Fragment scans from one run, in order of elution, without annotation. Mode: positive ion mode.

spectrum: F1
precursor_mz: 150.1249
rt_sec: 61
m_z: [88.013,116.932,118.065,120.081,130.017,134.097,135.104,136.105,136.930,150.127]
relInt: [112,114,112,318,116,208,1000,277,112,96]

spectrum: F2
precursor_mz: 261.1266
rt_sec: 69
m_z: [119.051,120.056,121.058,143.043,199.920,200.974,201.973,202.829,221.938,242.951]
relInt: [132,1000,183,209,146,470,438,183,138,149]

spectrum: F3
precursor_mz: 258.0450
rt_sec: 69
m_z: [95.089,105.032,119.049,120.056,143.901,165.035,198.974,199.978,200.973,232.934]
relInt: [128,122,295,1000,121,114,539,114,557,106]

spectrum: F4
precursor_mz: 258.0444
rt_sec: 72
m_z: [91.055,119.048,120.058,121.059,123.014,143.953,198.974,199.980,200.972,232.139]
relInt: [54,56,1000,119,56,56,534,78,360,62]

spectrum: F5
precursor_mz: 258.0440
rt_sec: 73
m_z: [91.056,92.062,119.049,119.066,120.057,136.921,198.975,200.930,200.973,217.865]
relInt: [71,57,166,54,1000,48,337,61,382,51]

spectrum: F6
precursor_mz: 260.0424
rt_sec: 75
m_z: [109.030,119.048,120.057,140.961,155.016,171.025,198.975,199.926,200.974,201.972]
relInt: [46,148,1000,50,51,45,286,46,409,65]

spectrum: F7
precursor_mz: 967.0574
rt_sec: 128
m_z: [107.966,207.096,226.943,753.937,791.913,856.801,868.826,922.012,922.212,923.016]
relInt: [144,178,120,161,175,168,113,1000,116,175]

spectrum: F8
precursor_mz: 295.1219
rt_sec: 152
m_z: [112.925,117.959,120.080,134.939,136.061,164.091,186.089,214.926,219.124,232.102]
relInt: [221,409,1000,195,294,360,178,182,218,188]

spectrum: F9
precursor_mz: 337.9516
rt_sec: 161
m_z: [162.927,197.966,198.967,199.962,276.884,277.893,278.883,279.893,280.879,294.833]
relInt: [100,647,105,422,118,118,1000,105,293,112]

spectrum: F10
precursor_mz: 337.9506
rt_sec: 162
m_z: [174.044,197.966,198.975,199.965,250.050,276.885,278.882,279.894,280.881,337.952]
relInt: [117,937,188,757,115,514,1000,285,289,245]

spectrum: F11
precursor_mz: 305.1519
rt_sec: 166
m_z: [110.074,133.062,158.101,163.112,171.061,171.085,185.130,199.940,247.883,305.155]
relInt: [114,110,120,107,109,107,107,146,114,1000]

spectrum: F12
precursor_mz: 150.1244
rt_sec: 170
m_z: [107.075,108.081,115.052,120.083,134.096,134.940,135.105,136.104,148.114,150.128]
relInt: [94,94,95,153,621,97,1000,111,149,285]

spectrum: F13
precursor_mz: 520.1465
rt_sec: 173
m_z: [109.030,344.086,351.097,358.109,359.089,360.100,432.121,432.480,439.127,518.223]
relInt: [733,1000,775,600,609,1000,633,592,925,767]

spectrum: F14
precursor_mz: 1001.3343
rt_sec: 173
m_z: [141.056,177.075,317.125,325.111,339.126,340.130,353.147,354.156,501.172,515.196]
relInt: [332,997,253,322,1000,464,502,405,585,287]

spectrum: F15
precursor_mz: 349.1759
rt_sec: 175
m_z: [130.085,202.138,229.123,257.111,260.958,265.119,268.115,275.910,277.065,309.217]
relInt: [958,1000,780,753,986,753,767,890,821,903]

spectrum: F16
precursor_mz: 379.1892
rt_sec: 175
m_z: [132.079,144.949,149.136,152.034,204.918,213.065,237.010,258.914,294.078,379.192]
relInt: [130,118,124,134,150,161,148,122,132,1000]

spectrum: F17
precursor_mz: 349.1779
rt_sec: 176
m_z: [101.951,120.080,149.895,207.072,207.117,228.025,242.855,258.988,304.177,349.183]
relInt: [83,91,102,87,84,144,87,92,104,1000]

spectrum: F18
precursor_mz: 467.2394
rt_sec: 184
m_z: [127.037,166.082,173.021,267.096,297.130,340.843,348.075,381.867,427.170,432.116]
relInt: [816,948,764,790,1000,777,868,868,842,816]

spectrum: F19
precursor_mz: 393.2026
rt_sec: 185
m_z: [129.104,140.949,194.995,215.170,230.063,246.122,267.167,279.151,330.003,333.076]
relInt: [1000,616,606,697,606,697,656,949,677,737]

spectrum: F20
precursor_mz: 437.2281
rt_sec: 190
m_z: [160.972,168.063,179.010,209.121,245.112,312.107,313.205,327.045,329.096,357.913]
relInt: [846,1000,831,877,877,938,846,1000,846,938]

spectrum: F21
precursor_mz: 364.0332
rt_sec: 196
m_z: [108.056,119.960,178.062,188.918,224.095,258.965,262.955,286.964,304.972,361.305]
relInt: [229,139,545,133,135,358,1000,135,181,133]

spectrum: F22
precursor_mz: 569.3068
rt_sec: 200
m_z: [185.035,250.091,262.110,270.136,307.057,308.115,386.885,433.847,450.346,453.943]
relInt: [733,746,786,840,813,826,813,800,1000,746]

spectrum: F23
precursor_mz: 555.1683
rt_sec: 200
m_z: [277.075,377.110,386.021,387.124,394.126,467.139,474.165,499.149,543.806,553.257]
relInt: [419,515,365,383,455,1000,395,365,365,509]

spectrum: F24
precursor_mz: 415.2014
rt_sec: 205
m_z: [107.962,130.060,144.063,219.099,220.101,221.120,223.143,253.878,273.956,411.153]
relInt: [204,211,215,1000,237,219,222,211,222,211]

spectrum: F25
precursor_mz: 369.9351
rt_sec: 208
m_z: [101.057,173.058,184.959,186.957,187.955,221.094,226.168,237.108,324.334,341.244]
relInt: [119,104,708,1000,245,119,115,134,104,111]

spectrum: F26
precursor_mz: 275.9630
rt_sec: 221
m_z: [91.054,141.057,168.089,184.961,185.959,186.956,221.979,238.963,240.958,260.004]
relInt: [228,228,201,449,201,1000,208,224,262,255]

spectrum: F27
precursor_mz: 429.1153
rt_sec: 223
m_z: [158.085,174.104,188.117,189.122,190.128,333.180,348.207,384.070,414.096,427.123]
relInt: [54,60,1000,297,57,134,127,59,70,640]

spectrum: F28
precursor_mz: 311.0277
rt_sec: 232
m_z: [173.070,188.094,189.097,267.012,268.015,269.011,276.983,278.983,279.984,292.006]
relInt: [500,1000,177,109,106,293,296,170,113,167]

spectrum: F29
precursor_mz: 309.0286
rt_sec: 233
m_z: [132.090,161.083,171.069,173.071,188.093,213.085,267.013,269.007,276.983,278.982]
relInt: [226,458,249,492,887,774,282,249,1000,389]

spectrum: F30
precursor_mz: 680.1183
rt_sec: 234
m_z: [107.967,309.167,321.130,405.238,499.821,521.711,554.776,640.170,678.118,678.332]
relInt: [202,202,187,180,191,235,180,206,1000,180]

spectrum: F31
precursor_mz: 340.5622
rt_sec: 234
m_z: [115.093,166.082,173.091,181.079,188.118,217.069,254.104,282.270,294.099,318.656]
relInt: [578,605,615,615,707,1000,587,615,670,605]

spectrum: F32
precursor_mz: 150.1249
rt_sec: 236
m_z: [82.905,107.074,115.054,118.063,120.080,134.097,135.105,136.108,136.956,150.127]
relInt: [62,53,92,86,198,549,1000,80,66,167]

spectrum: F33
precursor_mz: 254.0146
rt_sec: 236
m_z: [206.050,207.053,211.977,223.984,225.977,231.994,237.997,239.997,245.010,246.005]
relInt: [815,746,1000,938,777,815,762,739,870,785]

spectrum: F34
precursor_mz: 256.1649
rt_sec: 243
m_z: [101.958,131.014,147.115,152.061,161.942,165.068,167.083,168.088,184.964,232.924]
relInt: [68,65,60,328,58,440,1000,230,63,59]

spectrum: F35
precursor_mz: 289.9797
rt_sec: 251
m_z: [107.083,118.881,180.961,184.960,185.960,186.957,187.959,203.955,238.960,240.946]
relInt: [87,71,68,956,75,1000,168,63,70,116]

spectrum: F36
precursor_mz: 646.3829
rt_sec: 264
m_z: [150.036,175.114,271.223,279.236,342.083,443.950,448.903,472.810,517.850,602.238]
relInt: [686,698,802,732,686,651,791,709,674,1000]

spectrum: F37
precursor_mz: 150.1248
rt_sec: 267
m_z: [91.055,115.057,117.069,120.081,133.087,134.096,134.937,135.104,136.107,150.127]
relInt: [53,57,64,242,62,848,55,1000,281,233]

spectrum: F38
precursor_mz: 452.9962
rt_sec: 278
m_z: [100.078,116.057,300.013,312.006,313.012,314.003,357.059,359.059,391.934,393.937]
relInt: [355,277,410,498,306,573,1000,622,274,283]

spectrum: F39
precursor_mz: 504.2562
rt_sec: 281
m_z: [109.065,131.086,141.079,201.123,249.144,355.031,377.245,403.169,486.255,504.262]
relInt: [59,62,92,62,67,61,86,65,124,1000]

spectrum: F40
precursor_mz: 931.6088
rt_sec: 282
m_z: [412.285,413.281,414.294,430.295,431.292,448.306,449.311,466.316,467.192,467.323]
relInt: [356,137,181,643,437,282,279,1000,92,238]

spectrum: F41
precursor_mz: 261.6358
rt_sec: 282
m_z: [105.070,106.064,154.914,175.151,191.016,199.141,201.165,229.123,232.961,251.177]
relInt: [719,671,1000,866,683,719,683,671,695,695]

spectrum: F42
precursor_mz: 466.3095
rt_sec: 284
m_z: [158.081,199.147,213.158,225.164,227.139,227.178,319.240,337.251,338.256,412.282]
relInt: [767,508,354,449,574,508,433,1000,629,869]

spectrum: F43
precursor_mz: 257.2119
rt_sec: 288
m_z: [121.965,132.101,135.117,137.130,149.128,151.156,202.871,238.882,245.068,255.183]
relInt: [175,1000,194,331,169,188,180,177,202,296]

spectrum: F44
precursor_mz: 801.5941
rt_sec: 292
m_z: [131.056,290.135,423.189,489.137,515.108,540.297,671.529,688.817,750.369,801.604]
relInt: [115,124,106,88,88,90,99,86,101,1000]

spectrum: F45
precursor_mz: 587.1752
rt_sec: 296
m_z: [107.969,185.016,209.130,252.897,302.226,440.084,466.092,476.835,525.847,567.851]
relInt: [571,714,612,602,520,612,673,582,1000,602]

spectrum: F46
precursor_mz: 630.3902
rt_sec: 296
m_z: [156.088,340.274,419.288,492.344,510.360,511.366,552.379,570.376,612.384,630.395]
relInt: [209,260,260,566,776,602,413,304,307,1000]

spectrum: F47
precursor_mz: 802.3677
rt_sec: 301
m_z: [136.060,345.987,348.071,350.079,495.062,528.858,673.969,743.352,744.236,744.372]
relInt: [213,123,1000,150,133,123,138,123,133,121]

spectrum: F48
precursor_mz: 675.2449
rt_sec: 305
m_z: [151.074,229.047,323.144,352.078,384.110,420.964,421.221,491.419,602.783,675.254]
relInt: [96,116,96,99,123,107,98,134,112,1000]

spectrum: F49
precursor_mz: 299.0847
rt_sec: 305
m_z: [87.104,141.062,151.004,158.925,163.074,183.172,201.982,219.086,240.232,241.239]
relInt: [122,94,110,115,120,179,103,96,1000,106]

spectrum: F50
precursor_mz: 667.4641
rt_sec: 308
m_z: [150.131,158.958,207.080,262.162,265.138,273.114,330.912,337.084,455.315,520.689]
relInt: [721,709,709,810,874,823,772,721,721,1000]

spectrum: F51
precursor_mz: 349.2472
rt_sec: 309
m_z: [135.078,145.099,146.120,169.098,187.111,230.957,277.217,280.887,305.072,330.230]
relInt: [522,609,1000,565,513,496,531,539,496,487]

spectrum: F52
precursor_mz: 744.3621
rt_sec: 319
m_z: [136.059,273.140,294.942,348.071,349.076,354.208,358.208,411.686,547.073,742.433]
relInt: [101,59,48,1000,134,50,50,66,46,51]

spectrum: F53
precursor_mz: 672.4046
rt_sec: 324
m_z: [100.112,101.116,109.103,210.149,211.159,259.200,330.184,515.190,617.448,672.414]
relInt: [1000,162,83,606,114,167,77,113,83,209]

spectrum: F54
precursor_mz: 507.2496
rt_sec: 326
m_z: [107.046,134.069,231.051,242.024,295.164,426.182,468.345,488.365,488.402,507.255]
relInt: [262,224,262,301,228,232,228,228,514,1000]

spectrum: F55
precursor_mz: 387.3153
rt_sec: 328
m_z: [115.088,116.068,117.998,121.105,133.099,177.166,194.948,225.077,237.221,369.176]
relInt: [1000,599,191,217,207,181,204,204,194,269]

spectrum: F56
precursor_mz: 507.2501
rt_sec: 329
m_z: [149.092,204.052,243.056,262.107,282.281,355.113,413.218,447.256,505.300,507.257]
relInt: [171,166,180,194,163,166,157,191,171,1000]

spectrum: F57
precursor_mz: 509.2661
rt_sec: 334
m_z: [121.103,137.091,173.097,185.040,203.050,330.036,459.038,493.196,494.297,509.270]
relInt: [65,81,58,93,69,116,62,59,88,1000]

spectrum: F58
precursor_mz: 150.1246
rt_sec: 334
m_z: [107.079,118.063,119.072,120.079,122.027,122.098,134.096,135.104,136.110,150.127]
relInt: [34,64,30,76,28,29,580,1000,126,167]

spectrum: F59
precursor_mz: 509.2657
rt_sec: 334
m_z: [112.991,237.028,259.132,263.120,288.915,302.918,308.884,349.109,415.097,490.451]
relInt: [866,1000,910,940,896,881,821,851,925,910]

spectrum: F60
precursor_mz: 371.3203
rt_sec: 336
m_z: [109.101,147.057,157.996,193.935,241.101,268.262,269.267,322.162,329.064,356.178]
relInt: [68,97,70,66,92,1000,171,91,66,106]

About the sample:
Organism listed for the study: Scleractinia
MS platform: maXis
Preparation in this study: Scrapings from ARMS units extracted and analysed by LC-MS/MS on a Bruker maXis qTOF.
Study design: Scrapings from autonomous reef monitoring structures (ARMS) deployed around Papua New Guinea along a known pH gradient were profiled by LC-MS. The study aims to relate the metabolomes of the reef communities to the pH gradient.
Setting: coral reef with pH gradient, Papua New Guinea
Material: ARMS unit scrapings
Method: maXis qTOF LC-MS
Dataset: Papua New Guinea pH gradient ARMS
Accession: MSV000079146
